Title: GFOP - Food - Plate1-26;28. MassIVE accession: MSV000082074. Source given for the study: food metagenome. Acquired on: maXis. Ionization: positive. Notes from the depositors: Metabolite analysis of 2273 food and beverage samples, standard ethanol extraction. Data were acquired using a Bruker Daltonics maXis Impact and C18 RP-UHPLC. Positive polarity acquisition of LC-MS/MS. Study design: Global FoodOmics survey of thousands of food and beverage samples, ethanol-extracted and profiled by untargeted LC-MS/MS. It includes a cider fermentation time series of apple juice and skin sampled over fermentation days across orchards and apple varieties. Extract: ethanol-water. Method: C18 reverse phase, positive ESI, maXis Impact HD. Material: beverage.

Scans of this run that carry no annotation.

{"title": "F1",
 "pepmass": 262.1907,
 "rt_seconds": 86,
 "peak_list": {"149.010": 92, "149.108": 52, "190.145": 143, "262.190": 999}}

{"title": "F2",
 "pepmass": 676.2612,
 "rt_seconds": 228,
 "peak_list": {"84.082": 184, "144.101": 434, "252.120": 66, "257.082": 204, "258.134": 174, "270.133": 497, "288.140": 231, "420.188": 293, "544.216": 80, "676.260": 999}}

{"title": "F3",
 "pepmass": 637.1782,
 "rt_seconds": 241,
 "peak_list": {"97.029": 71, "127.038": 69, "137.022": 693, "145.048": 64, "147.042": 89, "220.098": 148, "257.081": 999, "258.085": 142, "340.156": 155, "634.251": 119}}

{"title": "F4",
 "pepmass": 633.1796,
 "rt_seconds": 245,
 "peak_list": {"303.088": 52, "331.103": 157, "483.111": 46, "631.161": 229, "633.182": 999}}

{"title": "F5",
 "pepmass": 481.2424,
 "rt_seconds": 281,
 "peak_list": {"317.084": 115, "319.186": 44, "481.240": 999}}

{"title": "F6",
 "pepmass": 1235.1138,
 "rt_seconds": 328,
 "peak_list": {"453.337": 999, "454.340": 316, "455.343": 50, "471.347": 141, "472.350": 40, "647.380": 208, "648.383": 77, "823.412": 23}}

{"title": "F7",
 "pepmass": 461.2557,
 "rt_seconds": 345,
 "peak_list": {"137.059": 999, "194.059": 68, "214.075": 75, "233.047": 190, "244.103": 61, "251.058": 541, "264.119": 67, "269.069": 554, "287.080": 78, "314.163": 108}}

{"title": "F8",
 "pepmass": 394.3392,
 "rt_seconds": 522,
 "peak_list": {"86.098": 89, "125.000": 229, "184.073": 999, "185.077": 73, "186.075": 47, "236.236": 400, "237.239": 67, "250.252": 73, "264.269": 349, "265.270": 51}}

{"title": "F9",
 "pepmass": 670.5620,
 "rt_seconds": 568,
 "peak_list": {"127.112": 256, "183.174": 337, "211.205": 101, "383.316": 999, "384.319": 177, "411.349": 788, "412.349": 310, "439.374": 452, "467.410": 779, "468.407": 148}}

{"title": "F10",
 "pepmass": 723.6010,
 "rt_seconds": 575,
 "peak_list": {"411.344": 7, "723.602": 999}}

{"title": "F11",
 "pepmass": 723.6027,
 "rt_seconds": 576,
 "peak_list": {"411.356": 25, "723.603": 999}}

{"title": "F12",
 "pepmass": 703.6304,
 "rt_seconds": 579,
 "peak_list": {"184.072": 347, "384.327": 508, "385.328": 195, "401.351": 190, "633.508": 117, "665.600": 139, "666.599": 90, "682.597": 148, "683.599": 85, "703.633": 999}}

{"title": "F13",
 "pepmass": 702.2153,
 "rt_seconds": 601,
 "peak_list": {"223.064": 434, "225.045": 171, "285.010": 278, "299.061": 433, "355.070": 999, "356.071": 303, "357.067": 177, "359.027": 392, "371.101": 276, "429.087": 176}}

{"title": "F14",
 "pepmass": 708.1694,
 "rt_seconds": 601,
 "peak_list": {"184.073": 329, "223.064": 77, "301.059": 98, "356.072": 94, "357.064": 97, "358.067": 90, "361.027": 101, "373.103": 108, "411.345": 85, "708.172": 999}}

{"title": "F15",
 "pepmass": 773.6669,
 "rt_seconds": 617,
 "peak_list": {"155.143": 58, "184.073": 999, "467.408": 48, "495.438": 103, "496.439": 63, "517.427": 103, "551.507": 62, "579.539": 49, "633.518": 140, "773.665": 870}}

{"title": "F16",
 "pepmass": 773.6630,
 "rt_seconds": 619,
 "peak_list": {"184.074": 999, "467.403": 55, "489.390": 66, "495.439": 92, "633.509": 104, "773.666": 830}}

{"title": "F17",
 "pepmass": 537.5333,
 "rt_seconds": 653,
 "peak_list": {"281.294": 187, "282.279": 999, "283.279": 225, "299.308": 171, "336.808": 47, "426.795": 58, "535.331": 49}}

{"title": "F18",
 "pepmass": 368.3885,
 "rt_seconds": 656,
 "peak_list": {"102.090": 45, "237.108": 57, "368.390": 999}}

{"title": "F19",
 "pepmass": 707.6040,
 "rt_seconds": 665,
 "peak_list": {"705.579": 28, "707.607": 999}}

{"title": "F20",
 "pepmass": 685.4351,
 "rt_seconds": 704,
 "peak_list": {"685.437": 999}}

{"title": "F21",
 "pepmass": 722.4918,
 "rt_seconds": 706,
 "peak_list": {"495.266": 486, "496.270": 160, "551.330": 649, "552.331": 230, "607.393": 713, "608.396": 285, "663.453": 529, "664.459": 246, "685.437": 999, "686.439": 251}}

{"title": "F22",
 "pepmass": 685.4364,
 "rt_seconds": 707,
 "peak_list": {"685.436": 999}}

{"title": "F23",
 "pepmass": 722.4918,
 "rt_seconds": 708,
 "peak_list": {"495.267": 496, "496.270": 156, "551.330": 618, "552.333": 239, "607.392": 643, "608.396": 281, "663.454": 507, "664.458": 213, "685.437": 999, "686.440": 245}}

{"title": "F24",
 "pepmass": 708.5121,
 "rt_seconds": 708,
 "peak_list": {"439.203": 160, "495.267": 843, "496.273": 221, "551.329": 805, "552.333": 429, "607.394": 999, "608.396": 402, "609.398": 103, "663.454": 875, "664.460": 453}}

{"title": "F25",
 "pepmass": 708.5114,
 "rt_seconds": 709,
 "peak_list": {"439.203": 152, "495.267": 864, "496.271": 276, "551.330": 999, "552.332": 429, "607.392": 974, "608.392": 412, "663.456": 791, "664.462": 393, "665.458": 135}}

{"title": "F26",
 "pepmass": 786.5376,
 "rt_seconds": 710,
 "peak_list": {"123.090": 144, "124.087": 999, "125.082": 365, "128.108": 92, "184.072": 120, "495.263": 160, "551.329": 198, "552.334": 93, "607.392": 144, "663.454": 195}}

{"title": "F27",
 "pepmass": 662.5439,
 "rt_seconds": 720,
 "peak_list": {"183.173": 142, "411.349": 162, "439.201": 140, "439.378": 519, "461.357": 263, "495.265": 387, "496.269": 138, "551.328": 445, "607.389": 228, "662.545": 999}}

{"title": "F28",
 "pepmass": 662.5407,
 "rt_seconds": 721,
 "peak_list": {"183.174": 214, "439.382": 456, "440.378": 137, "461.359": 256, "495.265": 539, "551.326": 400, "552.330": 113, "607.390": 160, "608.397": 130, "662.544": 999}}

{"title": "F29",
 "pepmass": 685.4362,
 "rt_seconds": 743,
 "peak_list": {"685.434": 999}}
